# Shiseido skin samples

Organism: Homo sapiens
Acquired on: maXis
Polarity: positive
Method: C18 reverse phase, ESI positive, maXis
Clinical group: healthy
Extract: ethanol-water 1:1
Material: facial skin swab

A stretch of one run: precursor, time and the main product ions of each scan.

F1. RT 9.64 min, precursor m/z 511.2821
mass: 96.0879 | i: 5
mass: 142.9391 | i: 100
mass: 143.1320 | i: 3
mass: 143.9393 | i: 7
mass: 144.9342 | i: 4
mass: 160.9505 | i: 16
mass: 178.9609 | i: 5
mass: 183.9623 | i: 3
mass: 206.8809 | i: 3
mass: 213.0194 | i: 4
mass: 215.1808 | i: 4
mass: 231.0939 | i: 4
mass: 260.8610 | i: 3
mass: 272.2719 | i: 3
mass: 300.0910 | i: 6
mass: 305.1568 | i: 3
mass: 308.2207 | i: 5
mass: 469.3821 | i: 13
mass: 470.3827 | i: 4
mass: 509.4987 | i: 5
mass: 509.6098 | i: 4
mass: 511.2876 | i: 27

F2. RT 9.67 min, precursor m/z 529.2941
mass: 142.9398 | i: 78
mass: 142.9908 | i: 9
mass: 143.9467 | i: 9
mass: 144.9398 | i: 8
mass: 158.9559 | i: 13
mass: 160.9061 | i: 12
mass: 160.9560 | i: 18
mass: 184.9736 | i: 12
mass: 226.9454 | i: 7
mass: 291.2174 | i: 10
mass: 292.1506 | i: 12
mass: 301.1395 | i: 8
mass: 339.1324 | i: 6
mass: 394.9432 | i: 8
mass: 411.0009 | i: 7
mass: 488.3754 | i: 11
mass: 511.2802 | i: 100
mass: 511.3517 | i: 9
mass: 512.2841 | i: 12
mass: 526.3610 | i: 9
mass: 526.5070 | i: 10
mass: 527.2499 | i: 13

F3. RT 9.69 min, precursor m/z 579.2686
mass: 121.1008 | i: 4
mass: 123.1165 | i: 6
mass: 142.9369 | i: 4
mass: 164.9198 | i: 100
mass: 164.9512 | i: 4
mass: 166.9126 | i: 6
mass: 173.1369 | i: 7
mass: 175.9496 | i: 4
mass: 210.9242 | i: 27
mass: 218.1946 | i: 4
mass: 218.9323 | i: 4
mass: 260.2301 | i: 6
mass: 298.9324 | i: 5
mass: 316.2556 | i: 4
mass: 369.3602 | i: 3
mass: 418.8037 | i: 3
mass: 502.4328 | i: 3
mass: 522.3148 | i: 5
mass: 529.2902 | i: 4
mass: 564.4825 | i: 4
mass: 576.5128 | i: 3
mass: 579.2704 | i: 9

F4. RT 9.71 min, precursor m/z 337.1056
mass: 132.9840 | i: 24
mass: 135.9705 | i: 15
mass: 151.0948 | i: 26
mass: 187.1046 | i: 16
mass: 270.9775 | i: 14
mass: 335.1639 | i: 22
mass: 335.2664 | i: 19
mass: 337.1016 | i: 100

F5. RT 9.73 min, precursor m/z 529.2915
mass: 117.0896 | i: 12
mass: 142.9376 | i: 100
mass: 158.9115 | i: 19
mass: 160.8967 | i: 9
mass: 160.9496 | i: 19
mass: 162.1511 | i: 11
mass: 226.9795 | i: 10
mass: 234.9895 | i: 7
mass: 291.0708 | i: 11
mass: 294.9655 | i: 7
mass: 356.1285 | i: 10
mass: 361.0558 | i: 8
mass: 363.9855 | i: 9
mass: 470.9374 | i: 8
mass: 511.2830 | i: 65
mass: 511.3733 | i: 20
mass: 511.5159 | i: 7
mass: 512.2930 | i: 24
mass: 526.3563 | i: 12
mass: 527.2550 | i: 13
mass: 527.4230 | i: 9
mass: 529.2944 | i: 40

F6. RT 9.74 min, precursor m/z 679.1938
mass: 142.9378 | i: 100
mass: 160.9524 | i: 28
mass: 164.9229 | i: 22
mass: 264.8477 | i: 86
mass: 266.9209 | i: 24
mass: 275.1702 | i: 22
mass: 296.8550 | i: 19
mass: 310.8566 | i: 40
mass: 311.8557 | i: 29
mass: 312.8537 | i: 20
mass: 395.3190 | i: 21
mass: 410.3533 | i: 28
mass: 439.2094 | i: 43
mass: 495.2527 | i: 21
mass: 511.2809 | i: 99
mass: 547.3034 | i: 27
mass: 560.4614 | i: 23
mass: 608.4166 | i: 20
mass: 663.4577 | i: 43
mass: 664.4514 | i: 25
mass: 677.4889 | i: 40
mass: 679.1973 | i: 25

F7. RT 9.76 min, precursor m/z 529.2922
mass: 101.0720 | i: 10
mass: 142.9377 | i: 100
mass: 142.9670 | i: 9
mass: 144.9366 | i: 7
mass: 158.9675 | i: 8
mass: 159.1228 | i: 8
mass: 160.9486 | i: 9
mass: 249.0472 | i: 8
mass: 285.2466 | i: 11
mass: 313.2925 | i: 13
mass: 315.0675 | i: 8
mass: 319.0896 | i: 8
mass: 334.8497 | i: 11
mass: 416.7599 | i: 8
mass: 473.4047 | i: 7
mass: 511.2771 | i: 29
mass: 512.2862 | i: 26
mass: 512.5271 | i: 7
mass: 513.2848 | i: 20
mass: 527.2817 | i: 7
mass: 527.3987 | i: 7
mass: 527.4275 | i: 7

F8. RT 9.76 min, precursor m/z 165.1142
mass: 123.7362 | i: 4
mass: 124.0839 | i: 25
mass: 165.1110 | i: 100

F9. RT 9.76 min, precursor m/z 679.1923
mass: 101.0710 | i: 12
mass: 142.9395 | i: 100
mass: 164.9165 | i: 12
mass: 218.9235 | i: 13
mass: 242.8572 | i: 14
mass: 264.8434 | i: 66
mass: 266.8382 | i: 20
mass: 282.8607 | i: 13
mass: 310.8497 | i: 47
mass: 327.0713 | i: 12
mass: 349.7802 | i: 12
mass: 383.1378 | i: 28
mass: 495.2848 | i: 18
mass: 511.2812 | i: 57
mass: 512.2935 | i: 21
mass: 530.2855 | i: 17
mass: 537.3908 | i: 13
mass: 542.3504 | i: 13
mass: 551.3221 | i: 21
mass: 608.3912 | i: 12
mass: 663.4528 | i: 48
mass: 677.4825 | i: 13

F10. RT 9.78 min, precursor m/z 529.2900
mass: 91.0314 | i: 9
mass: 142.9373 | i: 100
mass: 158.9128 | i: 9
mass: 158.9638 | i: 8
mass: 177.0112 | i: 10
mass: 190.9107 | i: 10
mass: 196.8680 | i: 13
mass: 209.1280 | i: 13
mass: 222.9762 | i: 7
mass: 226.9549 | i: 11
mass: 227.0921 | i: 9
mass: 252.9623 | i: 9
mass: 353.7987 | i: 7
mass: 493.2864 | i: 10
mass: 495.4584 | i: 6
mass: 511.2746 | i: 61
mass: 512.2903 | i: 17
mass: 513.3134 | i: 15
mass: 518.6301 | i: 10
mass: 526.3987 | i: 17
mass: 527.2539 | i: 12
mass: 527.3887 | i: 23

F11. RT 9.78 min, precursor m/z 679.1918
mass: 87.0454 | i: 19
mass: 142.9373 | i: 100
mass: 142.9588 | i: 13
mass: 166.9291 | i: 13
mass: 179.0729 | i: 19
mass: 202.8983 | i: 11
mass: 262.8495 | i: 12
mass: 264.8525 | i: 19
mass: 310.8529 | i: 29
mass: 327.0753 | i: 27
mass: 371.3600 | i: 15
mass: 495.2562 | i: 16
mass: 511.2863 | i: 77
mass: 512.2858 | i: 16
mass: 513.2864 | i: 20
mass: 529.2982 | i: 28
mass: 597.0183 | i: 12
mass: 607.3441 | i: 12
mass: 663.4329 | i: 14
mass: 663.4594 | i: 15
mass: 676.7463 | i: 13
mass: 679.2000 | i: 19

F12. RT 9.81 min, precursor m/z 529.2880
mass: 101.0648 | i: 23
mass: 142.9381 | i: 100
mass: 156.0152 | i: 15
mass: 162.9424 | i: 16
mass: 176.0667 | i: 18
mass: 187.1404 | i: 16
mass: 218.9329 | i: 7
mass: 226.9584 | i: 26
mass: 285.2406 | i: 19
mass: 303.1859 | i: 22
mass: 362.9250 | i: 16
mass: 458.7526 | i: 13
mass: 472.0449 | i: 5
mass: 485.0050 | i: 14
mass: 502.7800 | i: 11
mass: 509.5154 | i: 14
mass: 511.2838 | i: 42
mass: 512.2839 | i: 39
mass: 526.3645 | i: 5
mass: 527.2524 | i: 20
mass: 527.3547 | i: 10
mass: 527.4009 | i: 11

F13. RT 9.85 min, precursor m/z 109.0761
mass: 90.9802 | i: 24
mass: 109.0765 | i: 100

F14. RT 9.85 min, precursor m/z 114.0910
mass: 113.0685 | i: 17
mass: 114.0926 | i: 100

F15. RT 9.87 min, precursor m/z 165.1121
mass: 96.0793 | i: 28
mass: 96.9208 | i: 19
mass: 107.0593 | i: 23
mass: 107.9660 | i: 19
mass: 124.0890 | i: 69
mass: 147.0898 | i: 25
mass: 148.0870 | i: 34
mass: 165.1101 | i: 100

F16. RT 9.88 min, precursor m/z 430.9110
mass: 158.8535 | i: 24
mass: 158.9626 | i: 61
mass: 226.9510 | i: 100
mass: 227.9353 | i: 7
mass: 236.9919 | i: 25
mass: 247.0608 | i: 12
mass: 261.7563 | i: 7
mass: 288.1469 | i: 15
mass: 294.9389 | i: 23
mass: 326.8456 | i: 17
mass: 385.2051 | i: 5
mass: 388.2426 | i: 16
mass: 429.2300 | i: 18

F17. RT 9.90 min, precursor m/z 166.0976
mass: 108.0807 | i: 74
mass: 124.0884 | i: 62
mass: 125.0747 | i: 86
mass: 125.0980 | i: 100

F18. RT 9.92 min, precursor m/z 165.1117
mass: 124.0848 | i: 7
mass: 125.0776 | i: 7
mass: 165.1115 | i: 100

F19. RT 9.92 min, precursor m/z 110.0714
mass: 109.0758 | i: 16
mass: 110.0706 | i: 100
mass: 110.1225 | i: 18
mass: 110.3193 | i: 2

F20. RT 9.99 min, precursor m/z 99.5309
mass: 74.9381 | i: 4
mass: 75.0116 | i: 3
mass: 79.0177 | i: 43
mass: 87.0043 | i: 8
mass: 88.0018 | i: 10
mass: 88.0231 | i: 100
mass: 89.9991 | i: 5
mass: 91.0035 | i: 4
mass: 91.0275 | i: 7
mass: 97.0106 | i: 14
mass: 97.0283 | i: 63
mass: 98.0044 | i: 4

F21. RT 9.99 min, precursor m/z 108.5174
mass: 87.0021 | i: 13
mass: 88.0224 | i: 17
mass: 88.8630 | i: 3
mass: 89.9646 | i: 25
mass: 90.9491 | i: 22
mass: 96.0076 | i: 16
mass: 97.0082 | i: 34
mass: 98.0131 | i: 100

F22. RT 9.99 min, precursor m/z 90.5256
mass: 79.0181 | i: 57
mass: 79.5210 | i: 8
mass: 88.0231 | i: 100
mass: 88.5248 | i: 7

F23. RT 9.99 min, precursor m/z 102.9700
mass: 79.0196 | i: 7
mass: 84.9606 | i: 100
mass: 84.9828 | i: 7
mass: 88.0229 | i: 24
mass: 97.0275 | i: 32
mass: 102.9687 | i: 30
